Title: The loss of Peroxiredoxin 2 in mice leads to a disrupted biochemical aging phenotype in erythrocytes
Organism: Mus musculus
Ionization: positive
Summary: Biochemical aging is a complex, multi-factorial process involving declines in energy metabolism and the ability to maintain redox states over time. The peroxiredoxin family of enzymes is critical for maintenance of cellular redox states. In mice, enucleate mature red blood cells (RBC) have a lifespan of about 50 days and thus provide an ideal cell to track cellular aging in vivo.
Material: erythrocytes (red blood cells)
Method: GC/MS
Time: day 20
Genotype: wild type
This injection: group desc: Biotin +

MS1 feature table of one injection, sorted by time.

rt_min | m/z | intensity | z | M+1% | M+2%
14.32 | 280.5 | 1.3e5 | - | - | -
14.32 | 69.1 | 6.0e4 | - | - | -
14.33 | 72.5 | 2.4e5 | - | - | -
14.33 | 327.1 | 1.3e5 | - | - | -
14.33 | 299.0 | 9.3e4 | - | - | -
14.33 | 285.2 | 6.7e4 | - | - | -
14.33 | 189.2 | 6.4e4 | - | - | -
14.33 | 429.7 | 6.0e4 | - | - | -
14.33 | 129.1 | 1.3e5 | - | - | -
14.34 | 265.2 | 8.3e4 | - | - | -
14.35 | 342.1 | 1.6e5 | - | - | -
14.35 | 205.4 | 1.2e5 | - | - | -
14.35 | 119.0 | 9.1e4 | - | - | -
14.35 | 148.1 | 1.2e5 | - | - | -
14.35 | 72.0 | 9.7e4 | - | - | -
14.36 | 326.4 | 8.1e4 | - | - | -
14.36 | 190.1 | 6.6e4 | - | - | -
14.36 | 354.9 | 8.9e4 | - | - | -
14.36 | 145.1 | 6.9e4 | - | - | -
14.37 | 177.3 | 8.5e4 | - | - | -
14.37 | 222.2 | 7.2e4 | - | - | -
14.37 | 119.2 | 6.5e4 | - | - | -
14.37 | 401.1 | 7.9e4 | - | - | -
14.38 | 299.2 | 9.8e4 | - | - | -
14.38 | 325.9 | 7.9e4 | - | - | -
14.38 | 96.4 | 1.2e5 | - | - | -
14.38 | 221.4 | 7.6e4 | - | - | -
14.38 | 249.2 | 7.3e4 | - | - | -
14.39 | 205.0 | 1.3e5 | - | - | -
14.39 | 135.1 | 8.3e4 | - | - | -
14.39 | 177.0 | 8.2e4 | - | - | -
14.39 | 340.3 | 6.7e4 | - | - | -
14.40 | 315.1 | 1.0e5 | - | - | -
14.40 | 356.1 | 7.7e4 | - | - | -
14.40 | 230.3 | 6.7e4 | - | - | -
14.40 | 210.4 | 6.5e4 | - | - | -
14.40 | 203.1 | 6.0e4 | - | - | -
14.40 | 429.1 | 1.6e5 | - | - | -
14.40 | 96.9 | 7.9e4 | - | - | -
14.40 | 328.0 | 6.1e4 | - | - | -
14.40 | 134.0 | 6.0e4 | - | - | -
14.40 | 280.5 | 1.4e5 | - | - | -
14.40 | 210.1 | 7.5e4 | - | - | -
14.40 | 76.6 | 7.0e4 | - | - | -
14.40 | 82.9 | 6.0e4 | - | - | -
14.41 | 131.1 | 8.8e4 | - | - | -
14.41 | 145.3 | 7.2e4 | - | - | -
14.41 | 251.0 | 6.2e4 | - | - | -
14.41 | 133.0 | 2.2e5 | - | - | -
14.41 | 503.4 | 7.0e4 | - | - | -
14.42 | 77.1 | 6.3e4 | - | - | -
14.43 | 401.3 | 7.5e4 | 1 | 31 | -
14.43 | 205.9 | 2.0e5 | - | - | -
14.43 | 266.2 | 6.5e4 | - | - | -
14.43 | 132.7 | 1.1e5 | - | - | -
14.43 | 190.1 | 6.2e4 | - | - | -
14.44 | 95.2 | 8.3e4 | - | - | -
14.44 | 327.0 | 1.4e5 | - | - | -
14.44 | 325.2 | 1.1e5 | - | - | -
14.45 | 135.4 | 6.0e4 | - | - | -
14.45 | 430.2 | 9.2e4 | - | - | -
14.45 | 222.2 | 7.5e4 | - | - | -
14.45 | 251.2 | 7.2e4 | - | - | -
14.45 | 78.0 | 7.0e4 | - | - | -
14.45 | 131.2 | 7.0e4 | - | - | -
14.45 | 220.2 | 5.9e4 | - | - | -
14.46 | 192.1 | 1.1e5 | - | - | -
14.47 | 325.0 | 1.4e5 | - | - | -
14.47 | 146.1 | 1.1e5 | - | - | -
14.47 | 415.1 | 9.0e4 | - | - | -
14.47 | 129.1 | 8.2e4 | - | - | -
14.48 | 265.1 | 1.1e5 | - | - | -
14.48 | 328.1 | 6.0e4 | - | - | -
14.48 | 253.1 | 6.3e4 | - | - | -
14.48 | 145.2 | 6.1e4 | - | - | -
14.49 | 343.1 | 1.2e5 | - | - | -
14.49 | 192.5 | 1.0e5 | - | - | -
14.49 | 204.0 | 8.7e4 | - | - | -
14.49 | 357.1 | 6.3e4 | - | - | -
14.49 | 77.0 | 9.5e4 | - | - | -
14.50 | 72.2 | 1.4e5 | - | - | -
14.50 | 194.6 | 8.7e4 | - | - | -
14.50 | 204.4 | 9.7e4 | - | - | -
14.51 | 96.0 | 2.5e5 | - | - | -
14.51 | 223.0 | 6.1e4 | - | - | -
14.51 | 325.2 | 1.1e5 | - | - | -
14.51 | 401.1 | 7.2e4 | - | - | -
14.51 | 92.9 | 7.0e4 | - | - | -
14.51 | 300.3 | 6.0e4 | 1 | 25 | -
14.52 | 190.6 | 1.5e5 | - | - | -
14.52 | 81.2 | 6.5e4 | - | - | -
14.52 | 95.7 | 8.9e4 | - | - | -
14.53 | 355.2 | 1.4e5 | - | - | -
14.53 | 59.1 | 1.0e5 | - | - | -
14.53 | 190.2 | 9.0e4 | - | - | -
14.53 | 117.0 | 7.8e4 | - | - | -
14.53 | 280.1 | 7.6e4 | - | - | -
14.53 | 133.9 | 6.1e4 | - | - | -
14.53 | 205.6 | 1.4e5 | - | - | -
14.53 | 340.4 | 6.2e4 | - | - | -
14.54 | 163.1 | 7.3e4 | - | - | -
14.54 | 146.1 | 1.0e5 | - | - | -
14.55 | 431.1 | 8.0e4 | 1 | 38 | -
14.55 | 299.2 | 1.1e5 | - | - | -
14.56 | 96.8 | 9.2e4 | - | - | -
14.56 | 145.3 | 7.9e4 | - | - | -
14.56 | 398.8 | 7.1e4 | - | - | -
14.56 | 339.2 | 6.0e4 | - | - | -
14.57 | 81.2 | 6.8e4 | - | - | -
14.57 | 192.0 | 7.9e4 | - | - | -
14.57 | 399.1 | 7.0e4 | - | - | -
14.57 | 269.0 | 6.7e4 | 1 | 15 | -
14.57 | 206.0 | 1.8e5 | - | - | -
14.57 | 205.3 | 1.6e5 | - | - | -
14.57 | 356.2 | 8.2e4 | - | - | -
14.58 | 266.2 | 7.1e4 | - | - | -
14.58 | 148.3 | 6.8e4 | - | - | -
14.58 | 343.4 | 6.1e4 | - | - | -
14.58 | 176.2 | 6.2e4 | - | - | -
14.59 | 326.1 | 5.9e4 | - | - | -
14.59 | 324.8 | 1.1e5 | - | - | -
14.59 | 95.5 | 9.2e4 | - | - | -
14.60 | 327.3 | 9.1e4 | - | - | -
14.60 | 80.7 | 6.4e4 | - | - | -
14.60 | 129.2 | 6.4e4 | - | - | -
14.60 | 115.1 | 6.4e4 | - | - | -
14.60 | 132.2 | 7.8e4 | - | - | -
14.61 | 326.6 | 8.0e4 | - | - | -
14.61 | 210.1 | 7.8e4 | - | - | -
14.61 | 116.6 | 5.9e4 | - | - | -
14.61 | 428.8 | 8.2e4 | - | - | -
14.62 | 192.5 | 9.0e4 | - | - | -
14.62 | 176.3 | 6.7e4 | - | - | -
14.62 | 264.7 | 8.5e4 | - | - | -
14.64 | 429.2 | 1.2e5 | - | - | -
14.64 | 146.3 | 1.1e5 | - | - | -
14.64 | 279.3 | 7.7e4 | - | - | -
14.64 | 328.1 | 6.3e4 | - | - | -
14.64 | 204.8 | 1.7e5 | - | - | -
14.65 | 177.2 | 1.3e5 | - | - | -
14.65 | 116.6 | 1.0e5 | - | - | -
14.65 | 107.1 | 8.7e4 | - | - | -
14.65 | 131.9 | 8.1e4 | - | - | -
14.65 | 103.1 | 8.0e4 | - | - | -
14.65 | 217.1 | 6.2e4 | - | - | -
14.65 | 431.2 | 6.1e4 | - | - | -
14.65 | 193.9 | 5.9e4 | - | - | -
14.65 | 205.3 | 2.5e5 | - | - | -
14.65 | 204.2 | 1.7e5 | - | - | -
14.65 | 120.1 | 1.4e5 | - | - | -
14.65 | 135.1 | 1.2e5 | - | - | -
14.65 | 117.1 | 1.0e5 | - | - | -
14.65 | 105.1 | 8.6e4 | - | - | -
14.65 | 144.7 | 6.0e4 | - | - | -
14.65 | 132.4 | 1.4e5 | - | - | -
14.65 | 145.1 | 8.0e4 | - | - | -
14.67 | 55.2 | 1.0e5 | - | - | -
14.67 | 344.1 | 7.2e4 | - | - | -
14.67 | 415.2 | 8.6e4 | - | - | -
14.68 | 94.9 | 9.5e4 | - | - | -
14.70 | 193.1 | 2.0e5 | - | - | -
14.70 | 192.1 | 2.0e5 | - | - | -
14.70 | 232.0 | 1.4e5 | - | - | -
14.70 | 326.0 | 9.3e4 | - | - | -
14.70 | 430.1 | 8.2e4 | - | - | -
14.70 | 371.1 | 7.4e4 | - | - | -
14.71 | 343.4 | 2.8e5 | - | - | -
14.71 | 86.1 | 2.7e5 | - | - | -
14.71 | 114.0 | 2.0e5 | - | - | -
14.71 | 280.5 | 1.9e5 | - | - | -
14.71 | 356.2 | 1.5e5 | - | - | -
14.71 | 371.6 | 1.4e5 | - | - | -
14.71 | 448.6 | 1.4e5 | - | - | -
14.71 | 357.0 | 1.2e5 | - | - | -
14.71 | 461.1 | 7.9e4 | - | - | -
14.71 | 304.3 | 7.0e4 | 1 | 25 | -
14.71 | 290.4 | 6.8e4 | - | - | -
14.71 | 357.7 | 2.6e5 | - | - | -
14.71 | 140.2 | 2.2e5 | - | - | -
14.71 | 289.3 | 1.8e5 | - | - | -
14.71 | 60.1 | 1.8e5 | - | - | -
14.71 | 222.2 | 1.7e5 | - | - | -
14.71 | 344.4 | 1.3e5 | - | - | -
14.71 | 448.2 | 1.3e5 | - | - | -
14.71 | 62.1 | 1.1e5 | - | - | -
14.71 | 250.9 | 8.4e4 | - | - | -
14.71 | 316.6 | 8.0e4 | - | - | -
14.72 | 267.1 | 1.9e5 | - | - | -
14.72 | 430.4 | 1.3e5 | - | - | -
14.72 | 316.1 | 8.8e4 | - | - | -
14.72 | 320.6 | 8.0e4 | - | - | -
14.72 | 362.3 | 6.6e4 | - | - | -
14.72 | 309.4 | 6.2e4 | - | - | -
14.72 | 212.0 | 2.8e5 | - | - | -
14.72 | 299.3 | 2.7e5 | - | - | -
14.72 | 184.1 | 2.7e5 | - | - | -
14.72 | 287.4 | 2.2e5 | - | - | -
14.72 | 342.1 | 2.2e5 | - | - | -
14.72 | 271.4 | 2.0e5 | - | - | -
14.72 | 239.2 | 1.9e5 | - | - | -
14.72 | 100.1 | 1.9e5 | - | - | -
14.72 | 351.0 | 1.8e5 | - | - | -
14.72 | 315.2 | 1.8e5 | - | - | -
14.72 | 324.0 | 1.7e5 | - | - | -
14.72 | 258.3 | 1.6e5 | - | - | -
14.72 | 269.2 | 1.5e5 | - | - | -
14.72 | 251.2 | 1.5e5 | - | - | -
14.72 | 102.1 | 1.5e5 | - | - | -
14.72 | 223.2 | 1.5e5 | - | - | -
14.72 | 225.2 | 1.4e5 | - | - | -
14.72 | 350.2 | 1.4e5 | - | - | -
14.72 | 87.1 | 1.3e5 | - | - | -
14.72 | 286.3 | 1.3e5 | - | - | -
14.72 | 364.2 | 1.3e5 | - | - | -
14.72 | 310.4 | 1.2e5 | - | - | -
14.72 | 453.5 | 1.2e5 | - | - | -
14.72 | 441.6 | 1.2e5 | - | - | -
14.72 | 365.1 | 1.2e5 | - | - | -
14.72 | 295.0 | 1.0e5 | - | - | -
14.72 | 462.0 | 9.9e4 | - | - | -
14.72 | 237.3 | 9.9e4 | - | - | -
14.72 | 416.2 | 9.5e4 | - | - | -
14.72 | 372.1 | 8.9e4 | - | - | -
14.72 | 224.1 | 8.8e4 | - | - | -
14.72 | 401.0 | 8.0e4 | - | - | -
14.72 | 425.5 | 7.0e4 | - | - | -
14.72 | 291.3 | 7.0e4 | - | - | -
14.72 | 387.5 | 6.9e4 | - | - | -
14.72 | 431.3 | 6.8e4 | 1 | 40 | -
14.72 | 417.4 | 6.4e4 | 1 | 33 | -
14.72 | 348.7 | 6.2e4 | - | - | -
14.72 | 427.4 | 6.0e4 | - | - | -
14.73 | 243.2 | 2.5e5 | - | - | -
14.73 | 210.3 | 2.4e5 | - | - | -
14.73 | 300.3 | 2.4e5 | - | - | -
14.73 | 184.4 | 2.3e5 | - | - | -
14.73 | 312.3 | 2.2e5 | - | - | -
14.73 | 350.6 | 2.0e5 | - | - | -
14.73 | 298.5 | 2.0e5 | - | - | -
14.73 | 297.3 | 2.0e5 | - | - | -
14.73 | 345.4 | 2.0e5 | - | - | -
14.73 | 349.6 | 1.9e5 | - | - | -
14.73 | 272.3 | 1.9e5 | - | - | -
14.73 | 250.2 | 1.9e5 | - | - | -
14.73 | 429.2 | 1.8e5 | - | - | -
14.73 | 240.2 | 1.8e5 | - | - | -
14.73 | 270.3 | 1.7e5 | - | - | -
14.73 | 268.2 | 1.5e5 | - | - | -
14.73 | 285.3 | 1.5e5 | - | - | -
14.73 | 88.1 | 1.5e5 | - | - | -
14.73 | 284.4 | 1.4e5 | - | - | -
14.73 | 252.1 | 1.3e5 | - | - | -
14.73 | 321.4 | 1.2e5 | - | - | -
14.73 | 363.6 | 1.1e5 | - | - | -
14.73 | 338.8 | 1.0e5 | - | - | -
14.73 | 347.5 | 9.7e4 | - | - | -
14.73 | 346.3 | 8.9e4 | 1 | 27 | -
14.73 | 322.3 | 8.3e4 | - | - | -
14.73 | 363.0 | 7.8e4 | - | - | -
14.73 | 238.2 | 7.7e4 | - | - | -
14.73 | 441.0 | 7.0e4 | - | - | -
14.73 | 295.3 | 6.9e4 | - | - | -
14.73 | 414.9 | 6.8e4 | - | - | -
14.73 | 338.0 | 6.2e4 | - | - | -
14.74 | 428.6 | 6.3e4 | - | - | -
14.75 | 280.2 | 1.1e5 | - | - | -
14.75 | 163.5 | 6.4e4 | - | - | -
14.76 | 328.9 | 2.0e5 | - | - | -
14.78 | 295.3 | 6.8e4 | - | - | -
14.78 | 176.0 | 7.2e4 | - | - | -
14.78 | 141.2 | 6.9e4 | - | - | -
14.78 | 368.5 | 9.8e4 | - | - | -
14.78 | 284.1 | 7.4e4 | - | - | -
14.78 | 130.0 | 6.4e4 | - | - | -
14.79 | 415.2 | 6.8e4 | - | - | -
14.79 | 188.9 | 6.0e4 | - | - | -
14.79 | 266.2 | 9.7e4 | - | - | -
14.80 | 489.2 | 7.1e4 | - | - | -
14.80 | 130.4 | 6.9e4 | - | - | -
14.80 | 222.2 | 6.3e4 | - | - | -
14.80 | 266.7 | 1.0e5 | - | - | -
14.81 | 280.5 | 1.2e5 | - | - | -
14.81 | 268.2 | 6.2e4 | - | - | -
14.82 | 83.2 | 7.6e4 | - | - | -
14.82 | 326.2 | 8.9e4 | - | - | -
14.83 | 204.2 | 8.1e4 | - | - | -
14.83 | 210.1 | 6.2e4 | - | - | -
14.83 | 112.9 | 6.1e4 | - | - | -
14.84 | 354.5 | 7.2e4 | - | - | -
14.84 | 149.2 | 6.7e4 | - | - | -
14.84 | 355.6 | 6.1e4 | - | - | -
14.85 | 357.1 | 6.5e4 | - | - | -
14.85 | 266.2 | 9.0e4 | - | - | -
14.85 | 250.1 | 6.6e4 | - | - | -
14.85 | 251.0 | 6.3e4 | - | - | -
14.86 | 340.0 | 7.7e4 | - | - | -
14.86 | 264.6 | 9.7e4 | - | - | -
14.86 | 279.9 | 8.6e4 | - | - | -
14.86 | 145.9 | 6.1e4 | - | - | -
14.88 | 415.2 | 8.1e4 | - | - | -
14.88 | 130.7 | 6.2e4 | - | - | -
14.88 | 71.0 | 7.4e4 | - | - | -
14.89 | 96.7 | 6.5e4 | - | - | -
14.89 | 94.3 | 6.0e4 | - | - | -
14.90 | 340.7 | 2.5e5 | - | - | -
14.90 | 355.3 | 1.4e5 | - | - | -
14.90 | 80.9 | 6.6e4 | - | - | -
14.90 | 194.2 | 7.4e4 | - | - | -
14.91 | 356.1 | 7.2e4 | - | - | -
14.91 | 431.0 | 7.0e4 | - | - | -
14.91 | 401.1 | 5.9e4 | - | - | -
14.92 | 132.0 | 9.0e4 | - | - | -
14.92 | 328.1 | 6.1e4 | - | - | -
14.92 | 132.5 | 1.3e5 | - | - | -
14.92 | 415.2 | 1.2e5 | - | - | -
14.92 | 354.4 | 8.4e4 | - | - | -
14.92 | 190.2 | 8.2e4 | - | - | -
14.92 | 189.2 | 6.6e4 | - | - | -
14.92 | 284.2 | 6.6e4 | - | - | -
14.93 | 135.1 | 1.1e5 | - | - | -
14.93 | 131.1 | 8.4e4 | - | - | -
14.93 | 217.2 | 7.1e4 | - | - | -
14.93 | 430.0 | 1.1e5 | - | - | -
14.94 | 165.0 | 6.0e4 | 1 | 18 | -
14.94 | 399.2 | 6.9e4 | - | - | -
14.95 | 249.1 | 1.0e5 | - | - | -
14.95 | 279.0 | 7.4e4 | - | - | -
14.95 | 325.1 | 1.5e5 | - | - | -
14.95 | 264.8 | 6.9e4 | - | - | -
14.95 | 279.5 | 5.9e4 | - | - | -
14.95 | 163.0 | 7.8e4 | - | - | -
14.95 | 269.2 | 5.9e4 | - | - | -
14.96 | 344.3 | 7.8e4 | - | - | -
14.96 | 252.8 | 6.6e4 | - | - | -
14.97 | 428.9 | 1.7e5 | - | - | -
14.97 | 251.1 | 6.9e4 | - | - | -
14.97 | 102.9 | 7.6e4 | - | - | -
14.97 | 87.3 | 7.4e4 | - | - | -
14.97 | 299.0 | 6.3e4 | - | - | -
14.97 | 219.4 | 6.1e4 | - | - | -
14.97 | 202.5 | 6.0e4 | - | - | -
14.98 | 280.2 | 1.0e5 | - | - | -
14.98 | 253.0 | 8.8e4 | - | - | -
14.98 | 343.9 | 7.4e4 | - | - | -
14.98 | 210.3 | 6.5e4 | - | - | -
14.98 | 220.5 | 6.0e4 | - | - | -
14.99 | 129.2 | 1.6e5 | - | - | -
14.99 | 343.1 | 1.3e5 | - | - | -
14.99 | 81.1 | 9.1e4 | - | - | -
14.99 | 402.1 | 6.6e4 | 1 | 33 | -
14.99 | 143.3 | 6.6e4 | - | - | -
14.99 | 261.4 | 6.3e4 | - | - | -
14.99 | 119.1 | 1.0e5 | - | - | -
14.99 | 130.2 | 7.1e4 | - | - | -
15.00 | 128.9 | 2.5e5 | - | - | -
15.00 | 57.1 | 1.2e5 | - | - | -
15.00 | 97.2 | 1.1e5 | - | - | -
15.00 | 95.0 | 1.0e5 | - | - | -
15.00 | 71.1 | 8.6e4 | - | - | -
15.00 | 131.2 | 8.5e4 | - | - | -
15.00 | 121.2 | 8.4e4 | - | - | -
15.00 | 72.2 | 1.8e5 | - | - | -
15.00 | 145.2 | 9.0e4 | - | - | -
15.00 | 78.2 | 7.4e4 | - | - | -
15.00 | 96.8 | 7.3e4 | - | - | -
15.00 | 93.1 | 7.2e4 | - | - | -
15.00 | 324.4 | 6.3e4 | - | - | -
15.00 | 103.2 | 6.0e4 | - | - | -
15.01 | 204.5 | 8.1e4 | - | - | -
15.02 | 279.5 | 8.6e4 | - | - | -
15.02 | 354.6 | 6.3e4 | - | - | -
15.02 | 204.1 | 8.7e4 | - | - | -
15.02 | 401.2 | 6.5e4 | - | - | -
15.03 | 355.2 | 1.6e5 | - | - | -
15.03 | 279.9 | 9.0e4 | - | - | -
15.03 | 268.0 | 8.5e4 | - | - | -
15.03 | 250.1 | 6.8e4 | - | - | -
15.03 | 144.8 | 6.0e4 | - | - | -
15.03 | 132.4 | 9.4e4 | - | - | -
15.04 | 96.8 | 1.3e5 | - | - | -
15.04 | 176.7 | 5.9e4 | - | - | -
15.04 | 146.3 | 9.6e4 | - | - | -
15.04 | 328.1 | 8.6e4 | - | - | -
15.05 | 76.9 | 8.8e4 | - | - | -
15.05 | 295.2 | 8.0e4 | - | - | -
15.05 | 134.6 | 8.4e4 | - | - | -
15.06 | 96.3 | 2.7e5 | 1 | 11 | -
15.06 | 356.1 | 7.8e4 | - | - | -
15.06 | 190.3 | 7.6e4 | - | - | -
15.06 | 253.0 | 5.9e4 | - | - | -
15.06 | 340.0 | 6.8e4 | - | - | -
15.07 | 315.0 | 6.2e4 | - | - | -
15.07 | 81.3 | 6.2e4 | - | - | -
15.07 | 342.1 | 1.8e5 | - | - | -
15.08 | 190.7 | 2.0e5 | - | - | -
15.08 | 179.1 | 5.9e4 | - | - | -
15.08 | 339.8 | 8.6e4 | - | - | -
15.09 | 145.2 | 9.8e4 | - | - | -
15.09 | 132.1 | 8.5e4 | - | - | -
15.09 | 324.5 | 8.3e4 | - | - | -
